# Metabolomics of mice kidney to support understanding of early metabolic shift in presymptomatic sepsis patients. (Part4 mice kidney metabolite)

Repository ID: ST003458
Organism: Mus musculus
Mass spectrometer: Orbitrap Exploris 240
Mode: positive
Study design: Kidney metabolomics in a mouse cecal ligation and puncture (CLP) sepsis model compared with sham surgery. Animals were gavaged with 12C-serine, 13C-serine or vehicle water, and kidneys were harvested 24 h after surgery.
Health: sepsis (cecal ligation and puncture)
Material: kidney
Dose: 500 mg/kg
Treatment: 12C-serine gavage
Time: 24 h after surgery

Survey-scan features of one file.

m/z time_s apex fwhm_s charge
789.371 553 6.9e5 14 -
747.509 553 6.7e5 11 -
835.627 553 6.7e5 11 -
711.880 553 6.3e5 7 -
790.315 553 5.9e5 6 -
708.429 553 5.4e5 7 -
352.306 553 5.3e5 9 -
749.454 553 5.2e5 12 -
676.558 553 5.0e5 7 -
745.562 553 5.0e5 10 -
836.744 553 4.2e5 5 -
746.721 554 2.7e6 10 -
709.235 554 2.3e6 13 1
788.205 554 2.1e6 9 1
834.157 554 2.1e6 12 -
709.436 554 1.5e6 9 1
886.291 554 1.4e6 11 -
945.309 554 1.3e6 5 -
834.569 554 1.2e6 7 -
709.085 554 8.2e5 14 2
675.700 554 8.1e5 9 -
710.284 554 7.1e5 8 1
710.535 554 6.8e5 6 1
712.031 554 6.0e5 10 -
712.082 554 5.3e5 12 1
749.663 554 4.5e5 8 -
783.980 554 4.3e5 9 -
742.772 554 4.3e5 3 -
710.585 554 4.2e5 11 -
783.924 554 4.2e5 7 -
886.478 555 1.7e6 8 1
746.352 555 1.6e6 9 -
675.509 555 1.5e6 5 -
789.259 555 1.5e6 5 1
787.760 555 1.2e6 10 -
834.039 555 1.1e6 9 -
945.244 555 1.0e6 6 3
788.317 555 9.8e5 12 -
675.653 555 8.0e5 8 -
749.401 555 7.0e5 10 -
837.504 555 7.0e5 6 -
749.297 555 7.0e5 7 -
946.775 555 5.8e5 11 -
834.687 555 5.3e5 14 -
749.190 555 5.1e5 7 -
792.089 555 5.0e5 5 -
791.203 555 4.9e5 6 -
786.980 555 4.5e5 11 -
836.921 555 4.3e5 14 -
834.216 555 2.7e6 9 -
834.393 555 2.5e6 9 1
746.827 555 2.2e6 6 1
886.228 555 2.1e6 5 1
359.243 555 1.9e6 5 1
834.510 555 1.9e6 6 -
886.416 555 1.8e6 6 -
709.135 555 1.7e6 7 -
834.098 555 1.4e6 12 -
394.280 555 1.3e6 5 -
487.231 555 1.2e6 4 -
709.485 555 1.1e6 13 -
465.250 555 1.0e6 3 -
945.376 555 9.9e5 8 -
835.744 555 9.2e5 5 -
790.923 555 8.8e5 4 -
790.754 555 8.7e5 3 -
788.372 555 8.5e5 7 -
789.426 555 8.3e5 11 1
886.042 555 7.9e5 5 2
837.445 555 7.2e5 9 -
675.463 555 7.0e5 8 3
363.311 555 6.6e5 3 -
835.804 555 6.6e5 7 -
792.033 555 6.3e5 7 3
946.577 555 6.2e5 6 -
750.821 555 5.9e5 5 -
745.455 555 5.7e5 5 -
945.175 555 5.7e5 9 3
745.773 555 5.6e5 10 -
747.930 555 5.2e5 14 -
203.086 555 4.8e5 12 -
750.663 555 4.7e5 6 -
749.084 555 4.7e5 5 -
95.085 555 4.5e5 6 -
788.425 555 4.4e5 7 2
946.712 555 4.4e5 6 -
946.841 555 4.4e5 11 -
678.173 555 4.2e5 5 -
787.146 555 4.2e5 12 2
711.335 555 3.8e5 12 -
746.669 556 2.7e6 12 -
313.178 556 2.7e6 5 1
886.353 556 2.4e6 8 1
183.174 556 2.0e6 4 -
834.451 556 1.8e6 11 -
292.248 556 1.1e6 4 -
710.384 556 1.1e6 9 1
675.415 556 9.4e5 5 -
790.979 556 9.2e5 5 -
886.604 556 7.7e5 11 1
749.718 556 6.5e5 8 -
837.565 556 6.3e5 9 -
750.452 556 6.2e5 5 -
835.155 556 5.8e5 5 -
887.540 556 5.6e5 12 2
837.214 556 5.5e5 9 -
945.641 556 4.8e5 9 -
579.404 556 4.5e5 3 -
318.244 556 4.5e5 3 -
708.336 556 4.2e5 11 -
109.101 556 4.2e5 5 -
415.210 556 4.1e5 4 -
791.479 556 4.0e5 8 -
323.200 556 3.9e5 3 -
787.816 557 2.5e6 9 3
789.148 557 1.2e6 7 -
833.980 557 9.5e5 8 -
747.983 557 8.8e5 5 -
835.686 557 8.6e5 3 1
887.665 557 8.3e5 8 -
835.568 557 8.1e5 9 -
749.348 557 7.9e5 11 -
711.982 557 6.1e5 4 -
787.092 557 6.1e5 7 -
710.182 557 6.0e5 11 -
746.247 557 5.8e5 8 -
837.329 557 5.6e5 11 -
887.791 557 5.5e5 9 -
790.535 557 5.4e5 5 3
310.238 557 4.8e5 3 -
889.787 557 4.2e5 11 -
838.737 557 4.0e5 12 -
946.910 557 4.0e5 11 -
676.606 557 3.8e5 7 -
709.335 557 2.2e6 11 -
945.443 557 9.8e5 6 -
747.720 557 8.6e5 15 -
746.299 557 8.0e5 10 -
790.700 557 5.6e5 6 3
746.986 557 5.1e5 12 -
749.612 557 4.3e5 16 -
833.214 557 4.3e5 6 -
788.261 558 1.3e6 11 -
268.227 558 9.9e5 3 -
191.179 558 8.3e5 5 -
675.748 558 6.8e5 9 -
709.635 558 6.6e5 10 -
748.931 558 6.2e5 3 -
789.539 558 5.8e5 7 -
886.730 558 4.8e5 9 -
88.084 559 1.8e6 318 -
748.035 559 4.6e5 4 -
373.306 559 6.0e5 3 -
676.508 559 4.0e5 6 -
531.258 560 5.4e5 4 -
429.319 560 5.8e5 3 -
748.772 560 4.8e5 13 -
675.653 561 3.7e5 6 -
387.274 562 5.2e5 9 -
542.324 562 5.2e5 3 -
548.347 564 1.6e6 4 1
546.283 564 4.7e5 4 -
422.311 565 1.7e6 5 1
405.285 565 7.0e5 5 -
390.358 566 9.1e5 11 1
271.190 566 4.2e5 3 -
397.272 566 2.7e6 12 1
739.607 566 1.6e6 9 1
402.339 566 5.2e5 9 -
371.327 567 1.2e6 4 1
518.324 567 4.3e5 5 -
697.433 567 4.1e5 5 2
675.921 568 6.7e5 4 -
267.268 568 4.3e5 11 -
615.456 568 3.5e5 16 -
592.373 568 1.3e6 4 1
653.406 569 8.3e5 6 2
631.393 570 1.3e6 5 2
609.380 570 1.3e6 8 2
587.367 572 1.8e6 7 2
556.442 572 1.6e6 4 1
636.399 572 1.2e6 4 1
258.243 572 8.6e5 6 1
565.354 572 2.0e6 7 2
247.227 573 2.7e6 4 1
543.340 573 2.0e6 8 2
403.233 573 2.0e6 4 1
425.215 573 1.1e6 4 1
107.070 573 1.0e6 4 -
329.160 573 7.9e5 4 -
484.385 574 4.4e5 3 -
521.327 574 2.0e6 9 2
494.324 574 1.6e6 4 1
680.426 574 8.8e5 4 1
600.468 574 7.0e5 4 1
440.358 574 5.0e5 4 -
499.314 575 1.8e6 9 2
291.253 575 1.3e6 4 1
396.332 575 5.8e5 4 -
308.280 575 5.6e5 4 1
